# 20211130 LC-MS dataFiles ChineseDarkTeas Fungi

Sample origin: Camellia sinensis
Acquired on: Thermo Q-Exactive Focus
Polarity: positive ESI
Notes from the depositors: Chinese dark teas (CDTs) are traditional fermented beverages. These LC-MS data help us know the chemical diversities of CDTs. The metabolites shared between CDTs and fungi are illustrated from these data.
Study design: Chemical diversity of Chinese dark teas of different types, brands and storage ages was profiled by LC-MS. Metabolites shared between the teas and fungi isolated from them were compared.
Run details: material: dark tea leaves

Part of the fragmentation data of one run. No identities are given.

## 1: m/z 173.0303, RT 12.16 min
m/z	Relative
150.0144	100.00
122.0195	76.42
99.0035	29.69
132.0037	21.61
97.0080	7.44
80.9927	6.47
104.0088	6.35
173.0309	4.32
126.9984	3.85
78.9973	2.42

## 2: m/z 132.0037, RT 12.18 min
m/z	Relative
122.0195	100.00
99.0035	57.86
90.9480	27.49
72.9373	23.93
97.0080	16.86
113.9641	14.62
80.9930	8.26
126.9983	4.50
108.9583	4.36
60.9868	3.54
78.9973	2.95
72.0808	2.86
104.0086	2.48
70.8946	2.20
108.8765	2.16
86.0965	2.14

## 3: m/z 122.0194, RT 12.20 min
m/z	Relative
122.0195	100.00
79.0181	61.33
56.9652	42.48
97.0078	31.03
88.0233	23.84
70.0128	18.90
99.0034	13.27
78.9973	7.03
104.0089	4.40
60.9870	3.20
61.0077	2.73

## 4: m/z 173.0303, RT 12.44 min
m/z	Relative
150.0145	100.00
122.0195	76.90
99.0035	28.98
132.0038	20.42
97.0078	5.91
80.9929	5.65
104.0086	5.00
126.9984	4.14
173.0305	3.67
100.1121	2.32
78.9972	2.12

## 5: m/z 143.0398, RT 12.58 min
m/z	Relative
79.0181	100.00
88.0234	34.59
120.0239	32.84
70.0128	32.57
56.9653	26.71
114.1155	14.27
97.0079	13.64
78.9974	5.38
61.0075	4.64
85.0761	4.51
100.1122	4.34
102.0132	2.23
60.9870	2.21
72.0810	2.08

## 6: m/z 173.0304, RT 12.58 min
m/z	Relative
150.0143	100.00
122.0195	81.98
132.0038	28.69
99.0034	18.43
80.9930	14.50
104.0089	12.72
108.9875	4.95
78.9976	3.12

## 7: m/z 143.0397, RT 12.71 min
m/z	Relative
79.0181	100.00
120.0238	40.65
70.0128	38.45
56.9652	37.48
88.0234	34.55
114.1155	20.53
97.0077	10.70
78.9972	9.94
61.0076	7.60
100.1121	3.84
60.9869	3.74
85.0763	2.99
102.0131	2.54
60.9580	2.45
72.0814	2.17

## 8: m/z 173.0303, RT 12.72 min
m/z	Relative
150.0145	100.00
122.0195	74.07
99.0034	29.49
132.0038	22.40
104.0087	7.07
97.0078	5.64
80.9928	5.45
173.0304	4.83
126.9984	3.70
78.9972	2.71
100.1122	2.21

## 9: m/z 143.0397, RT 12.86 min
m/z	Relative
79.0181	100.00
120.0240	40.11
56.9652	38.48
70.0128	37.55
88.0234	32.42
114.1155	22.02
97.0077	14.22
78.9971	11.20
61.0076	8.69
85.0763	4.79
102.0131	3.74
100.1122	3.62
60.9868	3.24
60.9581	2.21
82.9238	2.01

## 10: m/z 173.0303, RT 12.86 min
m/z	Relative
150.0144	100.00
122.0195	72.95
99.0035	26.03
132.0038	22.67
104.0087	7.01
97.0079	5.79
80.9927	3.82
173.0304	2.79
126.9985	2.71
78.9971	2.10

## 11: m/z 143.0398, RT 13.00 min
m/z	Relative
79.0181	100.00
70.0128	43.12
56.9653	39.18
120.0238	37.60
88.0234	31.81
114.1155	18.21
78.9971	11.33
97.0077	9.45
60.9870	3.48
85.0761	3.24
61.0076	2.67
100.1124	2.41
102.0132	2.32

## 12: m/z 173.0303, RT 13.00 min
m/z	Relative
150.0144	100.00
122.0193	58.84
132.0039	21.69
99.0035	21.50
104.0088	13.60
80.9931	12.73
108.9884	2.66
66.9018	2.33

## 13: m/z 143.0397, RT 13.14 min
m/z	Relative
79.0180	100.00
88.0233	30.42
70.0128	29.96
56.9652	27.12
120.0238	25.49
114.1154	11.44
97.0078	11.11
61.0074	4.63
78.9973	4.00
100.1122	3.51
85.0763	3.32
60.9580	2.39
102.0132	2.12
72.0810	2.11

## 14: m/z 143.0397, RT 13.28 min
m/z	Relative
79.0180	100.00
88.0233	30.54
70.0128	29.15
56.9652	24.52
120.0238	23.03
114.1155	11.40
97.0079	9.64
61.0075	5.54
78.9971	3.65
85.0763	3.43
100.1124	3.37
72.0809	2.32
60.9580	2.18

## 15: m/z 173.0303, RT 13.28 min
m/z	Relative
150.0144	100.00
122.0195	72.95
99.0034	26.88
132.0037	20.58
104.0087	6.07
80.9928	5.96
97.0078	5.62
173.0303	4.86
126.9983	3.20
145.0350	2.06

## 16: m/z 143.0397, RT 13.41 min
m/z	Relative
79.0181	100.00
56.9653	41.89
70.0127	40.41
120.0238	33.28
88.0234	29.57
114.1152	16.03
61.0077	9.02
97.0080	8.10
102.0132	6.82
78.9973	6.75
100.1119	2.41
60.9869	2.04

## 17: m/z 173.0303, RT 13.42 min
m/z	Relative
150.0145	100.00
122.0195	75.00
99.0035	24.83
132.0038	24.29
104.0088	6.93
97.0078	6.90
80.9927	4.92
173.0308	4.12
126.9988	3.83
78.9972	2.74
145.0350	2.50
100.1122	2.28

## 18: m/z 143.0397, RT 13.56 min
m/z	Relative
79.0181	100.00
88.0233	32.03
70.0127	31.47
56.9652	30.98
120.0238	23.47
114.1154	11.29
97.0079	10.96
61.0075	5.50
78.9971	3.22
100.1121	3.08
85.0762	3.01
60.9581	2.86

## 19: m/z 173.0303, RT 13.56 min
m/z	Relative
150.0145	100.00
122.0194	64.40
132.0036	24.94
99.0035	20.41
104.0088	20.08
80.9930	5.58
78.9973	3.58
108.9884	2.56
154.0484	2.23

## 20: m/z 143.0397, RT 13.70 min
m/z	Relative
79.0181	100.00
56.9653	37.50
70.0127	36.77
88.0233	32.32
120.0238	25.85
114.1154	12.48
97.0078	7.57
78.9972	6.90
61.0077	6.73
85.0765	3.81
60.9869	3.15
100.1122	2.85

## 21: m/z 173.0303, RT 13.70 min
m/z	Relative
150.0144	100.00
122.0195	77.49
99.0035	27.73
132.0037	20.13
80.9927	6.09
104.0088	5.90
97.0078	5.87
173.0304	5.40
126.9987	3.57
78.9971	2.69
145.0354	2.25

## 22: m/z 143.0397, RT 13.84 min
m/z	Relative
79.0180	100.00
88.0233	36.11
70.0128	33.74
56.9652	30.10
120.0238	21.07
114.1154	10.16
97.0078	10.00
61.0075	4.76
78.9972	3.89
100.1125	3.49
85.0761	3.00
102.0131	2.07

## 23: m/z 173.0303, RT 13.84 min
m/z	Relative
150.0145	100.00
122.0195	66.55
132.0040	25.56
99.0034	17.30
104.0087	13.32
80.9929	8.89
60.9869	3.90
158.9536	2.54
108.9881	2.48
88.0138	2.28
162.9633	2.24
102.0132	2.15

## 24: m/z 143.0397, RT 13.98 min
m/z	Relative
79.0181	100.00
70.0128	34.79
88.0234	30.27
56.9652	28.93
120.0238	20.80
114.1154	10.84
97.0078	9.58
61.0075	5.89
78.9971	4.27
100.1124	3.28
85.0760	2.56
72.0810	2.13

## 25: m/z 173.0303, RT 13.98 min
m/z	Relative
150.0145	100.00
122.0195	74.56
99.0035	28.08
132.0038	19.73
104.0087	7.37
80.9927	5.57
97.0078	5.24
173.0305	3.82
126.9987	3.40
78.9971	2.89
145.0356	2.21

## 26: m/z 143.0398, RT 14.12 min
m/z	Relative
79.0181	100.00
70.0128	33.81
88.0234	30.79
56.9653	28.98
120.0239	19.73
114.1154	10.33
97.0079	9.07
61.0075	4.22
100.1123	4.13
78.9971	3.87
85.0763	3.69

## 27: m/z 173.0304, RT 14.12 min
m/z	Relative
150.0145	100.00
122.0195	73.34
99.0035	30.20
132.0038	21.53
104.0089	7.29
97.0080	5.99
126.9983	5.01
80.9928	4.86
173.0304	4.83
78.9972	2.97
145.0354	2.28

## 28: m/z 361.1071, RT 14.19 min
m/z	Relative
315.0755	100.00
207.0333	41.50
225.0436	39.87
271.0486	29.20
333.0855	27.39
209.0482	26.71
227.0602	26.39
297.0649	26.12
56.9652	22.16
338.0910	15.56
289.0598	11.69
320.0784	7.26
191.0377	6.73
253.0388	6.00
279.0533	4.73
334.2143	3.85
85.0304	3.63

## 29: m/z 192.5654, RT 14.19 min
m/z	Relative
56.9653	100.00
158.0415	68.65
149.0360	39.94
163.0390	22.25
181.0497	14.43
137.0177	7.90
187.0741	4.62
128.0129	4.43
131.0256	4.27
167.0460	3.82

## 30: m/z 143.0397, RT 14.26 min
m/z	Relative
79.0180	100.00
70.0127	31.42
88.0233	30.71
56.9652	27.64
120.0238	20.04
97.0078	9.51
114.1154	8.25
61.0075	5.64
78.9973	3.61
85.0763	2.36
100.1125	2.25
60.9580	2.15
